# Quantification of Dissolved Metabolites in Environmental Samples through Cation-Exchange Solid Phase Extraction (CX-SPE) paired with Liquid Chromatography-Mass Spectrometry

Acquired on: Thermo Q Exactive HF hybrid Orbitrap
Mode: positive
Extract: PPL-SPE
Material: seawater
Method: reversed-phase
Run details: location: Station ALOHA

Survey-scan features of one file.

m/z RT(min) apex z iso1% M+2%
114.074 1.77 1.2e5 - - -
190.107 1.77 7.1e4 - - -
464.271 1.77 6.2e4 - - -
180.102 1.77 8.6e4 - - -
304.176 1.77 7.6e4 - - -
288.157 1.78 1.9e5 - - -
210.170 1.78 1.0e5 - - -
330.155 1.78 8.7e4 - - -
398.145 1.78 7.6e4 - - -
275.160 1.78 7.6e4 - - -
260.126 1.78 7.3e4 - - -
243.100 1.78 3.9e5 1 15 39
265.082 1.79 2.6e5 - - -
188.092 1.79 1.5e5 - - -
173.081 1.79 1.0e5 - - -
267.079 1.79 8.8e4 - - -
170.081 1.79 8.7e4 - - -
213.278 1.79 8.6e4 - - -
475.295 1.79 8.5e4 - - -
339.155 1.79 8.5e4 - - -
197.081 1.79 8.3e4 - - -
214.906 1.79 7.9e4 - - -
208.097 1.79 7.2e4 - - -
290.154 1.79 6.2e4 - - -
156.966 1.79 6.2e4 - - -
302.124 1.79 1.2e5 - - -
113.060 1.80 2.4e5 - - -
231.170 1.80 1.5e5 - - -
110.522 1.80 1.2e5 - - -
223.144 1.80 8.7e4 - - -
474.291 1.80 3.7e5 - - -
279.087 1.80 1.3e5 - - -
271.129 1.80 7.0e4 - - -
351.119 1.80 6.4e4 - - -
310.129 1.80 6.1e4 - - -
309.145 1.81 1.5e5 - - -
167.070 1.81 1.3e5 - - -
385.113 1.81 6.7e4 - - -
93.070 1.81 6.8e4 - - -
245.150 1.82 2.5e5 - - -
144.081 1.82 2.2e5 - - -
252.144 1.82 9.4e4 - - -
372.166 1.82 7.7e4 - - -
447.347 1.82 6.2e4 - - -
257.099 1.83 1.1e5 - - -
131.082 1.83 7.9e4 - - -
185.559 1.83 7.2e4 - - -
280.176 1.83 7.2e4 - - -
329.123 1.83 6.9e4 - - -
399.129 1.83 6.6e4 - - -
324.144 1.83 6.5e4 - - -
357.212 1.83 4.4e5 1 17 -
402.270 1.83 3.9e5 1 19 -
129.091 1.83 3.5e5 - - -
526.253 1.83 3.0e5 1 26 -
111.081 1.83 3.0e5 - - -
255.134 1.83 8.7e4 - - -
222.113 1.83 6.3e4 - - -
382.150 1.83 6.2e4 - - -
228.232 1.83 6.0e4 - - -
151.075 1.84 1.2e5 - - -
131.930 1.84 6.2e4 - - -
312.144 1.85 6.7e4 - - -
97.065 1.85 2.8e5 - - -
252.123 1.85 1.1e5 - - -
195.102 1.85 7.2e4 - - -
171.065 1.85 6.9e4 - - -
395.168 1.85 6.4e4 - - -
325.128 1.86 6.6e4 - - -
155.082 1.86 7.5e4 - - -
186.113 1.87 1.4e5 - - -
165.091 1.87 1.2e5 - - -
177.552 1.87 6.9e4 - - -
239.139 1.87 6.1e4 - - -
183.102 1.88 2.0e5 - - -
266.175 1.88 1.5e5 - - -
129.055 1.88 8.4e4 - - -
150.128 1.88 7.6e4 - - -
257.150 1.88 7.1e4 - - -
258.181 1.89 1.1e5 - - -
341.123 1.89 8.3e4 - - -
370.150 1.89 8.1e4 - - -
358.150 1.89 1.0e5 - - -
140.071 1.89 7.4e4 - - -
388.218 1.90 3.9e5 1 14 29
116.107 1.90 1.8e5 - - -
222.558 1.90 8.2e4 - - -
393.173 1.90 6.5e4 - - -
371.191 1.90 6.3e4 - - -
241.107 1.90 6.0e4 - - -
155.070 1.91 2.5e5 - - -
138.055 1.91 8.5e4 - - -
175.016 1.91 7.0e4 - - -
284.113 1.92 1.3e5 - - -
139.075 1.92 2.2e5 - - -
202.144 1.92 7.9e4 - - -
157.086 1.93 2.6e5 - - -
174.113 1.93 9.4e4 - - -
148.522 1.93 7.9e4 - - -
416.249 1.93 9.6e4 - - -
351.155 1.93 7.9e4 - - -
191.082 1.93 7.1e4 - - -
285.097 1.93 6.2e4 - - -
195.088 1.94 8.4e4 - - -
246.170 1.94 1.3e5 - - -
242.103 1.94 8.2e4 - - -
196.097 1.94 6.8e4 - - -
346.186 1.94 6.4e4 - - -
291.120 1.95 6.0e4 - - -
156.991 1.95 4.3e5 - - -
100.510 1.95 3.6e5 - - -
171.993 1.95 3.4e5 - - -
128.951 1.95 3.2e5 - - -
116.972 1.95 2.7e5 - - -
172.956 1.95 2.5e5 - - -
114.972 1.95 2.4e5 - - -
117.960 1.95 2.3e5 - - -
137.988 1.95 2.3e5 - - -
141.984 1.95 2.3e5 - - -
130.967 1.95 2.0e5 - - -
225.196 1.95 1.2e5 - - -
277.098 1.95 8.3e4 - - -
151.950 1.95 6.9e4 - - -
99.081 1.95 6.6e4 - - -
155.994 1.95 6.3e4 - - -
199.988 1.96 4.5e5 - - -
186.956 1.96 4.1e5 - - -
184.986 1.96 4.0e5 - - -
112.018 1.96 3.3e5 - - -
176.972 1.96 3.2e5 - - -
188.563 1.96 3.1e5 - - -
255.011 1.96 2.7e5 - - -
148.977 1.96 2.7e5 - - -
153.033 1.96 1.5e5 - - -
120.981 1.96 1.5e5 - - -
162.007 1.96 1.5e5 - - -
255.944 1.96 1.3e5 - - -
354.033 1.96 1.1e5 - - -
147.031 1.96 1.0e5 - - -
237.075 1.96 1.0e5 - - -
262.050 1.96 9.4e4 - - -
156.966 1.96 8.8e4 - - -
206.154 1.96 8.6e4 - - -
155.154 1.96 8.6e4 - - -
274.090 1.96 8.1e4 - - -
227.983 1.96 7.8e4 - - -
202.108 1.96 7.5e4 - - -
101.116 1.96 7.4e4 - - -
130.017 1.96 6.5e4 - - -
340.072 1.96 6.5e4 - - -
439.215 1.96 6.4e4 - - -
462.291 1.96 6.1e4 - - -
180.102 1.96 6.1e4 - - -
266.103 1.96 6.1e4 - - -
434.260 1.97 3.8e5 1 23 -
213.925 1.97 7.6e4 - - -
115.076 1.98 1.5e5 - - -
414.234 1.98 7.3e4 - - -
312.202 1.98 3.5e5 1 14 -
272.233 1.98 9.6e4 - - -
249.157 1.98 7.2e4 - - -
332.171 1.98 7.0e4 - - -
144.081 1.99 2.0e5 - - -
267.144 2.00 1.5e5 - - -
354.212 2.00 9.7e4 - - -
167.070 2.00 8.9e4 - - -
152.071 2.00 7.8e4 - - -
548.328 2.00 7.1e4 - - -
340.139 2.00 6.6e4 - - -
190.107 2.00 2.8e5 - - -
352.197 2.00 1.4e5 - - -
218.139 2.01 2.1e5 - - -
289.126 2.01 2.1e5 - - -
137.060 2.01 1.6e5 - - -
173.081 2.01 1.5e5 - - -
344.171 2.01 7.5e4 - - -
195.063 2.01 1.3e5 - - -
421.205 2.01 8.3e4 - - -
181.072 2.01 6.8e4 - - -
307.978 2.02 1.4e5 - - -
356.207 2.03 6.5e4 - - -
110.522 2.03 1.1e5 - - -
152.095 2.04 2.6e5 - - -
154.060 2.04 1.8e5 - - -
165.568 2.04 1.4e5 - - -
139.092 2.04 1.1e5 - - -
400.161 2.04 8.8e4 - - -
253.055 2.04 8.1e4 - - -
230.139 2.04 6.1e4 - - -
170.105 2.04 2.9e5 1 18 -
145.055 2.04 1.4e5 - - -
455.297 2.04 8.5e4 - - -
153.557 2.04 6.1e4 - - -
293.150 2.04 6.0e4 - - -
149.023 2.05 4.8e5 1 8 -
190.078 2.05 1.5e5 - - -
294.081 2.05 8.6e4 - - -
142.552 2.05 8.6e4 - - -
123.097 2.05 7.6e4 - - -
155.993 2.05 6.6e4 - - -
127.039 2.05 6.1e4 - - -
172.133 2.05 1.1e5 - - -
475.287 2.05 8.9e4 - - -
149.079 2.05 6.8e4 - - -
255.134 2.05 6.2e4 - - -
166.086 2.06 8.3e4 - - -
235.108 2.06 7.0e4 - - -
298.176 2.06 1.5e5 - - -
453.231 2.06 6.1e4 - - -
342.155 2.07 6.6e4 - - -
411.129 2.07 6.3e4 - - -
253.118 2.07 6.3e4 - - -
221.128 2.07 6.1e4 - - -
448.276 2.07 2.2e5 1 20 -
99.014 2.07 7.5e4 - - -
444.150 2.07 7.1e4 - - -
223.133 2.08 1.4e5 - - -
458.260 2.08 8.6e4 - - -
126.972 2.08 8.1e4 - - -
131.086 2.08 6.3e4 - - -
266.103 2.09 1.4e5 - - -
205.122 2.09 8.8e4 - - -
249.990 2.09 6.5e4 - - -
148.112 2.10 8.0e4 - - -
355.139 2.10 7.1e4 - - -
233.112 2.10 6.0e4 - - -
216.096 2.10 3.7e5 - - -
267.134 2.10 1.4e5 - - -
129.979 2.10 1.2e5 - - -
174.185 2.10 7.4e4 - - -
151.112 2.10 7.0e4 - - -
247.992 2.10 6.9e4 - - -
147.990 2.10 6.4e4 - - -
365.158 2.11 3.4e5 - - -
183.078 2.11 2.1e5 - - -
283.175 2.11 9.0e4 - - -
177.552 2.11 7.2e4 - - -
249.123 2.11 6.1e4 - - -
213.278 2.11 8.2e4 - - -
156.041 2.11 6.3e4 - - -
110.522 2.12 9.6e4 - - -
260.151 2.13 1.8e5 - - -
352.197 2.13 1.3e5 - - -
150.128 2.13 1.0e5 - - -
251.139 2.13 7.9e4 - - -
526.253 2.14 8.3e4 - - -
404.249 2.14 2.4e5 1 24 -
210.113 2.14 7.4e4 - - -
174.113 2.14 6.5e4 - - -
281.150 2.15 1.6e5 - - -
353.123 2.16 7.7e4 - - -
110.522 2.17 9.1e4 - - -
97.515 2.17 8.9e4 - - -
190.067 2.17 7.4e4 - - -
268.175 2.17 6.9e4 - - -
379.138 2.18 6.2e4 - - -
268.118 2.18 7.8e4 - - -
147.031 2.18 6.1e4 - - -
132.004 2.20 9.6e4 - - -
200.972 2.20 1.0e5 - - -
265.131 2.21 1.8e5 - - -
123.117 2.21 1.8e5 - - -
124.076 2.21 1.8e5 - - -
311.160 2.21 9.8e4 - - -
339.119 2.21 9.0e4 - - -
237.001 2.21 7.3e4 - - -
458.166 2.21 6.4e4 - - -
397.149 2.21 6.2e4 - - -
174.091 2.21 2.4e5 - - -
285.229 2.21 9.0e4 - - -
185.117 2.21 8.4e4 - - -
120.045 2.21 7.6e4 - - -
381.118 2.21 6.2e4 - - -
362.145 2.21 6.0e4 - - -
300.265 2.22 2.2e5 - - -
326.280 2.22 1.7e5 1 22 -
162.583 2.22 1.6e5 - - -
156.966 2.22 6.7e4 - - -
154.086 2.22 6.2e4 - - -
185.559 2.22 1.1e5 - - -
187.097 2.22 7.5e4 - - -
226.288 2.22 6.7e4 - - -
222.558 2.23 1.3e5 - - -
508.297 2.23 7.4e4 - - -
216.096 2.23 3.7e5 - - -
174.593 2.23 6.2e4 - - -
184.540 2.24 1.2e5 - - -
337.139 2.24 1.2e5 - - -
222.556 2.24 1.1e5 - - -
383.134 2.24 8.1e4 - - -
400.218 2.24 6.5e4 - - -
401.250 2.25 3.3e5 1 17 -
311.128 2.25 1.0e5 - - -
214.906 2.25 1.0e5 - - -
328.197 2.25 8.6e4 - - -
155.994 2.25 6.9e4 - - -
208.097 2.25 6.8e4 - - -
226.107 2.26 2.4e5 - - -
372.187 2.26 2.0e5 - - -
429.281 2.26 1.2e5 - - -
182.118 2.26 1.0e5 - - -
240.123 2.26 9.4e4 - - -
297.145 2.26 6.6e4 - - -
222.113 2.26 7.1e4 - - -
406.205 2.27 2.4e5 1 25 -
313.128 2.28 7.3e4 - - -
110.060 2.28 1.2e5 - - -
110.522 2.29 1.1e5 - - -
174.113 2.29 6.8e4 - - -
156.102 2.29 6.7e4 - - -
155.070 2.30 1.4e5 - - -
99.014 2.30 6.6e4 - - -
208.133 2.31 9.7e4 - - -
444.281 2.31 2.3e5 1 26 -
374.181 2.31 6.9e4 - - -
136.076 2.32 1.1e5 - - -
153.102 2.32 6.4e4 - - -
187.054 2.33 1.5e5 - - -
570.280 2.34 2.6e5 1 26 -
213.278 2.34 9.6e4 - - -
214.906 2.34 9.1e4 - - -
269.102 2.34 8.7e4 - - -
518.318 2.34 2.7e5 1 25 -
110.522 2.34 1.1e5 - - -
150.055 2.36 9.6e4 - - -
116.107 2.36 4.0e5 - - -
179.086 2.37 9.5e4 - - -
306.149 2.37 8.1e4 - - -
151.091 2.37 3.4e5 1 14 -
197.097 2.37 2.6e5 1 15 32
287.126 2.38 3.6e5 1 12 27
304.152 2.38 2.5e5 - - -
401.238 2.38 3.7e5 1 19 -
309.108 2.38 2.4e5 - - -
311.105 2.38 7.5e4 - - -
99.014 2.38 6.8e4 - - -
102.533 2.38 6.0e4 - - -
446.296 2.39 3.6e5 1 27 -
332.183 2.39 2.0e5 - - -
141.055 2.39 7.3e4 - - -
412.254 2.39 2.8e5 - - -
213.112 2.39 1.3e5 - - -
334.181 2.39 6.9e4 - - -
185.081 2.40 7.4e4 - - -
404.093 2.40 6.3e4 - - -
220.097 2.41 7.4e4 - - -
281.150 2.41 6.4e4 - - -
413.258 2.41 6.1e4 - - -
110.522 2.42 9.6e4 - - -
220.051 2.43 6.1e4 - - -
213.924 2.45 9.5e4 - - -
110.522 2.46 1.3e5 - - -
232.154 2.46 9.3e4 - - -
432.244 2.48 2.7e5 1 20 -
217.107 2.48 1.0e5 - - -
257.099 2.48 7.9e4 - - -
173.081 2.48 6.1e4 - - -
154.086 2.48 6.0e4 - - -
280.176 2.48 1.1e5 - - -
324.202 2.48 6.5e4 - - -
296.171 2.49 2.4e5 - - -
301.126 2.49 6.2e4 - - -
109.102 2.50 4.7e5 1 9 -
214.253 2.50 7.1e4 - - -
163.087 2.51 1.3e5 - - -
237.123 2.51 7.7e4 - - -
127.076 2.52 2.0e5 - - -
210.149 2.52 1.1e5 - - -
282.191 2.52 7.9e4 - - -
164.107 2.53 3.4e5 1 10 -
146.096 2.53 9.3e4 - - -
465.231 2.53 6.9e4 - - -
155.994 2.54 6.0e4 - - -
110.522 2.55 1.1e5 - - -
213.278 2.55 8.0e4 - - -
262.007 2.55 9.6e4 - - -
264.005 2.55 8.4e4 - - -
478.286 2.56 2.7e5 1 22 -
156.138 2.56 8.5e4 - - -
125.060 2.57 1.4e5 - - -
458.260 2.57 6.4e4 - - -
152.107 2.58 1.2e5 - - -
149.045 2.59 1.6e5 - - -
320.176 2.59 1.1e5 - - -
259.165 2.59 7.9e4 - - -
297.191 2.59 4.4e5 1 16 15
303.141 2.59 3.1e5 - - -
110.522 2.59 1.1e5 - - -
190.071 2.59 1.0e5 - - -
342.249 2.60 4.2e5 1 19 -
167.055 2.60 2.2e5 - - -
326.217 2.60 1.9e5 - - -
281.160 2.60 1.5e5 - - -
110.522 2.61 9.1e4 - - -
398.239 2.61 7.2e4 - - -
181.086 2.62 9.3e4 - - -
261.143 2.62 6.2e4 - - -
356.228 2.63 9.8e4 - - -
127.039 2.63 6.3e4 - - -
396.223 2.63 8.7e4 - - -
